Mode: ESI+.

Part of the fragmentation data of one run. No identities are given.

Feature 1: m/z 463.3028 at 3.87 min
80.0540; I=316
89.0590; I=292
133.0854; I=1000
137.0997; I=378
177.1125; I=497
243.1577; I=244
251.1263; I=244
263.0800; I=239
407.2448; I=296
461.2464; I=402

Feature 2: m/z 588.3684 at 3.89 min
89.0589; I=593
133.0847; I=814
134.0891; I=303
177.1119; I=1000
184.1161; I=249
221.1400; I=326
235.1391; I=253
585.3380; I=394
586.3591; I=299
586.8562; I=276

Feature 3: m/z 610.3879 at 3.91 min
89.0585; I=595
133.0867; I=1000
147.1038; I=375
177.1122; I=571
181.0451; I=429
209.0869; I=292
368.1562; I=304
607.3281; I=560
607.3805; I=435
608.3568; I=393

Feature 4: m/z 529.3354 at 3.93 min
89.0589; I=1000
131.0723; I=241
133.0877; I=311
147.1033; I=263
155.0989; I=293
177.1131; I=608
188.1037; I=222
221.1348; I=237
235.1496; I=230
527.3024; I=322

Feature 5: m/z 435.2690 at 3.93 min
89.0583; I=99
101.0593; I=78
133.0865; I=92
189.1123; I=83
377.1903; I=56
377.2300; I=66
412.2126; I=49
432.2352; I=62
433.2527; I=344
435.2738; I=1000

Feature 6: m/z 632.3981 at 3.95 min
89.0587; I=750
133.0869; I=1000
163.1064; I=528
177.1121; I=546
184.0731; I=620
184.1228; I=482
629.3196; I=565
629.3604; I=565
629.8702; I=732
630.3735; I=648

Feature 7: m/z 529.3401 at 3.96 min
89.0588; I=726
102.0649; I=294
133.0859; I=1000
166.0862; I=299
175.0982; I=299
184.1188; I=240
189.1093; I=265
236.1320; I=211
526.8010; I=260
527.3154; I=235

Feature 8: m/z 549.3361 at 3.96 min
89.0588; I=1000
102.0716; I=333
117.0929; I=420
133.0851; I=956
146.0958; I=420
166.0923; I=502
175.0951; I=416
221.1403; I=604
250.1574; I=324
547.3004; I=744

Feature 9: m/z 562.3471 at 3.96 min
89.0594; I=1000
102.0686; I=312
124.0795; I=285
133.0870; I=611
155.1013; I=211
177.1129; I=672
188.1052; I=451
199.1261; I=216
232.1293; I=203
562.3536; I=203

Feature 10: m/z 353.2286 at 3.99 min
115.0785; I=53
123.1159; I=51
166.0676; I=49
179.0741; I=53
205.0817; I=59
246.1289; I=53
311.1487; I=71
334.2075; I=56
351.2112; I=125
353.2314; I=1000

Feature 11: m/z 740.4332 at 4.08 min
176.0482; I=66
184.0726; I=1000
250.1370; I=64
355.1139; I=101
375.2170; I=66
721.4731; I=71
737.4774; I=93
738.4199; I=63
738.4500; I=78
740.4282; I=423

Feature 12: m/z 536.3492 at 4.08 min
89.0611; I=1000
133.0854; I=798
175.1307; I=507
178.0655; I=459
221.1376; I=757
232.1288; I=561
477.2784; I=486
533.3035; I=547
534.3356; I=439
534.3665; I=480

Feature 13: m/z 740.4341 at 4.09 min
125.0009; I=55
184.0735; I=1000
185.0529; I=64
186.0852; I=54
241.1870; I=52
425.2571; I=54
722.4225; I=88
737.5004; I=64
738.2820; I=57
740.4386; I=699

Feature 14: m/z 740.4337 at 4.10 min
179.0672; I=57
184.0734; I=1000
185.0737; I=53
307.1519; I=51
373.2011; I=56
471.1963; I=59
582.2912; I=79
737.4620; I=117
738.3779; I=56
740.4353; I=882

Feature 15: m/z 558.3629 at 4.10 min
89.0612; I=474
103.0750; I=357
133.0830; I=591
146.0946; I=351
155.1063; I=396
175.1132; I=520
177.1112; I=1000
213.1283; I=364
312.1820; I=429
555.2762; I=383

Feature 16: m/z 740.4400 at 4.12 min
124.0854; I=117
152.0104; I=85
184.0721; I=1000
185.0915; I=104
243.1507; I=85
335.1568; I=85
345.1561; I=137
738.4265; I=87
738.4748; I=172
740.4368; I=657

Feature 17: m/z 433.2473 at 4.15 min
171.0989; I=223
189.1112; I=412
227.1272; I=1000
245.1391; I=670
246.1422; I=227
397.2339; I=316
415.2281; I=522
416.2426; I=241
431.2260; I=326
431.2657; I=340

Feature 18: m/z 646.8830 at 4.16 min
89.0590; I=331
199.1285; I=355
335.2188; I=339
377.1983; I=323
580.3312; I=395
643.3648; I=436
643.9127; I=661
644.4112; I=411
645.3098; I=443
646.8797; I=1000

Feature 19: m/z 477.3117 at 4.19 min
89.0567; I=255
128.9832; I=255
137.0979; I=366
200.1016; I=248
421.2686; I=255
457.2200; I=262
466.2954; I=288
474.2768; I=281
475.2748; I=1000
475.3079; I=693

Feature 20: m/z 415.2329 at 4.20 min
153.0917; I=148
227.1244; I=238
253.1319; I=110
325.2394; I=133
350.6636; I=128
359.2162; I=278
379.2640; I=125
413.2143; I=209
413.2444; I=125
415.2310; I=1000

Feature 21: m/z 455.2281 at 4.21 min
81.0709; I=114
101.0613; I=147
139.0775; I=95
144.0722; I=99
147.1141; I=157
165.0858; I=97
225.1083; I=114
243.1247; I=104
453.2650; I=271
455.2234; I=1000

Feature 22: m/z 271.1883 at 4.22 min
123.1109; I=58
139.1138; I=51
145.0956; I=69
152.1147; I=62
163.0270; I=54
196.1413; I=51
201.0729; I=56
224.0855; I=58
249.1220; I=56
271.1866; I=1000

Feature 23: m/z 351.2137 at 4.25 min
123.1192; I=146
151.0882; I=107
175.1490; I=107
210.0423; I=96
221.1918; I=107
336.2392; I=113
349.0730; I=99
349.1984; I=233
349.2411; I=104
351.2167; I=1000

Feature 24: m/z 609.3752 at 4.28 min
133.0871; I=280
167.1061; I=168
176.1168; I=106
188.1024; I=163
191.1286; I=122
253.1170; I=152
560.7623; I=109
606.3557; I=168
607.3457; I=269
609.3683; I=1000

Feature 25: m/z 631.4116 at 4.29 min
103.0732; I=667
133.0856; I=551
177.1140; I=564
258.1701; I=551
301.1693; I=577
351.2154; I=833
527.1028; I=615
628.3427; I=615
628.8770; I=538
629.3622; I=1000

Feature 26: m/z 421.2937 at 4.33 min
115.0788; I=34
125.0579; I=34
175.0667; I=33
177.0700; I=38
190.1258; I=44
274.0991; I=34
403.2749; I=36
418.7318; I=40
419.2757; I=435
421.2909; I=1000

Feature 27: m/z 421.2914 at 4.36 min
161.0619; I=26
183.0991; I=28
286.1400; I=26
315.1626; I=24
329.2180; I=26
361.2401; I=53
403.2837; I=105
419.2380; I=207
419.2768; I=269
421.2919; I=1000

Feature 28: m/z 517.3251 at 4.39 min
89.0576; I=775
95.0884; I=514
121.0999; I=495
234.1488; I=439
235.1686; I=392
275.1667; I=449
292.6914; I=355
406.2562; I=458
515.2652; I=514
515.3047; I=1000

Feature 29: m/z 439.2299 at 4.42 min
97.0979; I=93
117.0882; I=82
135.1212; I=97
230.1454; I=97
406.2399; I=79
423.2232; I=84
436.2773; I=143
437.2164; I=117
437.2740; I=307
439.2318; I=1000

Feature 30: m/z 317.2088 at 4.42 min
93.0640; I=83
111.1168; I=81
143.0865; I=75
173.1178; I=75
195.1723; I=75
210.0798; I=78
234.9915; I=89
248.9902; I=89
286.0462; I=78
317.2106; I=1000

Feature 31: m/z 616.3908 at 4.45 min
243.9372; I=475
244.9238; I=510
245.9355; I=812
247.9312; I=975
248.9180; I=500
309.9513; I=475
393.9682; I=926
413.9776; I=738
475.9930; I=480
540.0042; I=1000

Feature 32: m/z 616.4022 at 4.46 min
133.0859; I=306
243.9445; I=379
245.9376; I=542
246.9206; I=525
291.9378; I=261
393.9717; I=388
413.9734; I=293
540.0081; I=1000
558.0159; I=446
613.3314; I=280

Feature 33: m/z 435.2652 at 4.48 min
127.0784; I=56
227.1249; I=99
291.1672; I=64
319.1925; I=65
333.2032; I=64
335.1879; I=73
377.2238; I=52
378.2291; I=61
433.2568; I=341
435.2699; I=1000

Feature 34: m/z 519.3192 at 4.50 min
93.0732; I=161
111.0794; I=145
177.1129; I=250
184.1201; I=149
203.1245; I=161
335.1383; I=145
440.2955; I=190
460.2610; I=157
501.3093; I=286
517.3145; I=1000

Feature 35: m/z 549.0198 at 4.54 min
87.0419; I=230
89.0594; I=347
103.0409; I=210
133.0845; I=234
251.1267; I=203
335.2078; I=168
511.3162; I=158
546.3136; I=165
547.3126; I=457
547.3589; I=1000

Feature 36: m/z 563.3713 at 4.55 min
89.0619; I=386
133.0857; I=224
177.1092; I=242
364.2131; I=162
391.2578; I=184
449.2817; I=159
461.2806; I=170
505.3127; I=159
560.6282; I=180
561.3364; I=1000

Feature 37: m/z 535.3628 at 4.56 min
133.0840; I=161
184.0739; I=228
333.1782; I=243
391.2118; I=172
419.2409; I=161
477.2796; I=181
532.2949; I=193
532.3689; I=234
533.3083; I=1000
533.3912; I=225

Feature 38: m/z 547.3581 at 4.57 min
89.0596; I=111
123.0366; I=146
133.0872; I=185
173.1056; I=122
177.1120; I=111
251.1311; I=177
391.2391; I=114
545.3055; I=193
545.3544; I=561
547.3623; I=1000

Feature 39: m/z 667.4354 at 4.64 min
89.0597; I=1000
133.0847; I=537
173.1210; I=707
178.1182; I=374
333.2049; I=496
335.2166; I=447
664.4211; I=480
665.3389; I=553
665.4243; I=480
665.9250; I=382

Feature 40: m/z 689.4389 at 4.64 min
89.0573; I=568
199.1223; I=676
205.1019; I=703
310.2184; I=635
335.2188; I=635
336.2215; I=622
377.2276; I=703
686.9315; I=824
687.3351; I=703
687.4372; I=1000

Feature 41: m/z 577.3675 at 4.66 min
89.0577; I=734
124.0964; I=290
177.1117; I=787
184.0726; I=296
195.1125; I=361
235.1526; I=355
327.2003; I=290
335.2155; I=325
564.5582; I=284
575.3185; I=1000

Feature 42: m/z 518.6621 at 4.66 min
130.0169; I=588
131.0931; I=1000
133.0875; I=794
173.1177; I=588
184.0725; I=559
326.1720; I=588
499.3024; I=823
502.3156; I=706
503.3334; I=676
515.2965; I=662

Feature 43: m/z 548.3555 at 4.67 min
89.0586; I=729
100.0841; I=427
174.1248; I=500
175.0946; I=438
210.1168; I=469
235.1553; I=438
303.1512; I=490
473.2939; I=771
545.3172; I=1000
546.3428; I=875

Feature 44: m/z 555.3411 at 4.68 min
89.0583; I=1000
127.1117; I=422
147.1070; I=367
177.1113; I=587
228.1336; I=422
333.1820; I=468
479.2834; I=367
521.3520; I=440
553.3191; I=734
553.6541; I=789

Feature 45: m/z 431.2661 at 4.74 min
107.0840; I=146
133.0630; I=104
158.0792; I=146
161.0934; I=146
174.9581; I=118
201.1146; I=110
203.0706; I=98
383.7062; I=104
429.2620; I=208
431.2625; I=1000

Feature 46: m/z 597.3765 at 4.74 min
115.0747; I=313
133.0850; I=565
149.0973; I=382
193.1208; I=580
298.1773; I=367
377.1950; I=351
397.2322; I=405
421.2399; I=367
594.3260; I=420
595.3303; I=1000

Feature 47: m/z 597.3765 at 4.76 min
89.0605; I=877
133.0821; I=597
160.1068; I=338
167.0978; I=345
235.1557; I=381
299.1439; I=424
309.1739; I=381
595.2819; I=540
595.3330; I=914
595.3462; I=1000

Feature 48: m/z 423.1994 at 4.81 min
142.0969; I=55
175.1293; I=53
184.1319; I=70
195.0986; I=103
207.1192; I=61
284.1617; I=68
356.0133; I=55
421.2630; I=91
421.2865; I=84
423.2014; I=1000

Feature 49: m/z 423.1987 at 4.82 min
83.0850; I=38
155.1091; I=81
163.1082; I=40
229.1434; I=56
347.1229; I=45
418.2306; I=40
421.2238; I=68
421.2625; I=171
421.3045; I=68
423.2013; I=1000

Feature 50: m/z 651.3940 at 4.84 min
133.0832; I=206
177.1134; I=110
335.1376; I=128
525.7119; I=164
648.0718; I=168
648.3819; I=292
648.4225; I=139
649.3517; I=168
649.4167; I=244
651.3979; I=1000

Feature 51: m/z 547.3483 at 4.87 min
83.0489; I=280
89.0585; I=402
125.0930; I=383
189.1131; I=241
359.2509; I=244
387.2398; I=604
473.2907; I=280
529.3282; I=376
545.3423; I=919
547.3551; I=1000

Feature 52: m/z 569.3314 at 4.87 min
99.0436; I=150
173.1157; I=226
197.0812; I=179
232.1165; I=153
381.2213; I=153
409.2155; I=256
462.2529; I=182
567.3195; I=285
567.3546; I=271
569.3292; I=1000

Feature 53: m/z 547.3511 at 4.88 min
97.0969; I=225
199.1336; I=153
245.1423; I=192
313.2078; I=156
359.2526; I=183
373.2361; I=168
387.2387; I=994
529.3351; I=474
544.3372; I=159
545.3487; I=1000

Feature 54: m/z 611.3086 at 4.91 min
89.0578; I=269
101.0610; I=138
115.0731; I=136
133.0829; I=232
173.1190; I=206
213.1458; I=148
608.7007; I=148
609.3152; I=169
609.3633; I=185
611.3106; I=1000

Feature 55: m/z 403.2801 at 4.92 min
93.0684; I=157
133.0857; I=107
180.0909; I=95
212.2376; I=93
345.2407; I=160
359.1904; I=122
401.1927; I=122
401.2336; I=157
401.2800; I=110
403.2810; I=1000

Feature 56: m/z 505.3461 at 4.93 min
89.0578; I=110
143.1034; I=138
177.1083; I=74
280.1488; I=90
317.1684; I=83
338.2120; I=99
445.2709; I=90
487.3326; I=164
503.3499; I=864
505.3496; I=1000

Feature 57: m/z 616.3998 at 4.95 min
89.0588; I=760
243.9418; I=628
245.9341; I=769
247.9335; I=666
287.9462; I=636
289.9429; I=624
393.9666; I=562
455.9916; I=645
540.0090; I=1000
558.0226; I=550

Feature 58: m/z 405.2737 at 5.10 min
197.0593; I=64
229.0752; I=71
263.0713; I=67
295.1324; I=94
321.2057; I=71
377.2566; I=82
389.3100; I=79
403.2429; I=240
403.2881; I=245
405.2759; I=1000

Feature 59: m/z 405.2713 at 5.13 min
127.1090; I=68
217.1155; I=50
235.1290; I=52
248.0672; I=48
249.1726; I=58
255.0926; I=45
301.1982; I=61
379.6981; I=58
403.2812; I=268
405.2685; I=1000

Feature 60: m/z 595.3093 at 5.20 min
89.0588; I=334
133.0842; I=253
151.0908; I=131
197.1330; I=145
592.3655; I=290
592.4120; I=164
593.2849; I=187
593.3268; I=418
593.3748; I=290
595.3043; I=1000
